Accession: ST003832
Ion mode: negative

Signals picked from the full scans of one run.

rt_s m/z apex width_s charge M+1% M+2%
445 463.080 4.8e4 21 - - -
445 145.051 4.3e4 15 - - -
446 460.079 2.8e5 18 - - -
446 144.031 2.5e5 56 - - -
446 189.091 1.5e5 14 - - -
446 261.026 1.3e5 17 - - -
446 305.052 1.2e5 27 - - -
446 186.087 8.0e4 14 - - -
446 101.061 6.7e4 32 - - -
446 154.088 5.3e4 15 - - -
446 477.106 4.0e4 17 - - -
446 135.045 3.6e4 15 - - -
447 637.072 1.0e5 20 - - -
448 303.036 1.6e5 17 - - -
448 869.116 9.7e4 20 1 42 -
448 478.103 9.0e4 23 1 26 -
448 868.118 6.3e4 15 - - -
448 266.060 4.2e4 8 - - -
448 460.092 3.6e4 23 - - -
449 479.086 5.6e5 23 1 17 -
449 471.100 1.5e5 20 1 17 -
449 187.098 8.9e4 15 - - -
449 126.020 7.3e4 47 - - -
449 477.070 6.5e4 24 - - -
449 183.030 6.2e4 11 - - -
449 457.061 5.2e4 15 - - -
449 175.014 4.5e4 6 - - -
449 488.099 4.2e4 18 1 21 -
449 246.062 4.2e4 6 - - -
449 364.083 3.6e4 15 - - -
450 433.080 3.4e5 23 - - -
451 159.030 2.6e5 15 - - -
451 259.046 2.1e5 27 - - -
451 462.079 2.0e5 20 - - -
451 243.051 1.8e5 20 1 12 -
451 287.058 1.4e5 17 1 17 -
451 141.020 1.4e5 17 - - -
451 153.020 1.2e5 23 - - -
451 784.156 1.1e5 14 - - -
451 432.084 8.8e4 20 - - -
